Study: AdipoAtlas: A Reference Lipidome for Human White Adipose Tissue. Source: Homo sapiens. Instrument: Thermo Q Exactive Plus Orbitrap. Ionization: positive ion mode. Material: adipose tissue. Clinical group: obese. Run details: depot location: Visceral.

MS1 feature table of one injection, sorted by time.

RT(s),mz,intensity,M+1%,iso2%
1041,285.242,8.2e5,-,-
1041,798.598,8.1e5,-,-
1041,337.273,7.0e5,-,-
1042,144.982,6.4e6,-,-
1042,102.092,4.3e6,-,-
1042,746.509,3.9e6,40,12
1042,674.511,1.2e6,46,9
1042,817.591,1.1e6,-,-
1042,797.614,6.7e5,-,-
1043,149.023,1.9e6,-,-
1043,772.525,1.6e6,-,-
1043,658.540,7.7e5,36,-
1044,796.612,4.0e6,-,-
1044,718.574,5.5e6,45,-
1044,573.487,2.6e6,34,11
1044,816.587,2.0e6,-,-
1044,614.483,1.6e6,27,-
1044,773.528,7.4e5,-,-
1044,742.608,7.2e5,-,-
1046,629.454,6.6e5,-,-
1046,591.498,6.5e5,52,-
1046,790.572,5.4e6,-,-
1046,613.480,3.7e6,-,-
1046,798.600,1.6e6,59,-
1047,149.023,1.7e6,-,-
1049,118.065,2.0e6,-,-
1049,820.621,1.3e6,-,-
1049,776.559,7.7e5,-,-
1049,102.092,5.4e6,8,-
1049,780.530,1.1e6,54,-
1049,576.475,1.0e6,39,-
1049,832.543,9.3e5,-,-
1050,1098.013,1.3e6,74,31
1050,791.575,2.4e6,-,-
1051,214.084,1.3e6,-,-
1051,821.624,7.6e5,31,-
1052,102.092,3.2e6,-,-
1052,832.582,1.7e6,44,-
1052,794.567,1.2e6,-,-
1053,144.982,6.2e6,-,-
1053,141.000,4.6e6,-,-
1053,146.980,3.2e6,-,-
1053,103.956,1.1e6,-,-
1054,214.095,1.4e6,-,-
1054,118.065,2.6e6,-,-
1055,1128.024,6.5e5,-,-
1055,214.085,1.4e6,-,-
1056,177.055,2.1e6,-,-
1056,780.590,2.3e6,49,13
1056,722.509,2.2e6,41,-
1057,856.582,2.2e6,53,14
1057,149.023,1.9e6,-,-
1057,565.538,8.7e5,-,-
1057,639.496,2.1e6,52,11
1057,748.525,7.1e5,55,-
1058,772.612,3.9e6,17,3
1058,102.092,3.1e6,-,-
1058,1158.034,1.1e6,83,29
1058,606.486,8.7e5,36,-
1058,586.517,8.2e5,36,-
1058,569.533,4.9e6,-,-
1058,160.023,8.1e5,-,-
1059,564.535,1.9e6,-,-
1060,726.543,6.0e6,43,10
1060,768.554,1.1e6,-,-
1060,544.303,1.0e6,-,-
1060,546.524,6.8e5,-,-
1060,752.559,6.6e5,-,-
1061,753.587,4.1e6,44,11
1061,570.537,1.2e6,-,-
1061,214.085,1.1e6,-,-
1061,760.619,1.1e6,-,-
1062,769.558,9.5e5,-,-
1062,184.073,6.3e6,12,-
1062,756.551,4.2e6,48,-
1064,535.472,7.8e5,48,-
1064,760.616,2.8e6,41,-
1064,159.011,1.9e6,-,-
1064,738.542,1.4e6,47,-
1065,784.641,9.1e5,30,-
1066,730.573,8.9e5,-,-
1066,125.000,1.8e6,-,-
1066,761.621,1.5e6,-,-
1066,792.552,1.3e6,58,-
1066,599.503,7.5e5,43,-
1066,786.644,6.8e5,-,-
1067,756.590,2.8e6,49,-
1067,609.528,2.4e6,-,-
1067,783.636,2.3e6,-,-
1067,190.144,2.1e6,12,-
1067,704.558,1.2e6,51,-
1067,798.540,1.1e6,-,-
1067,190.395,9.5e5,-,-
1067,617.514,8.3e5,-,-
1067,1468.131,7.9e5,108,54
1067,1162.857,9.4e5,36,-
1067,786.637,7.0e5,-,-
1068,570.509,1.2e6,48,-
1068,591.498,9.6e5,44,-
1068,684.203,1.9e6,48,35
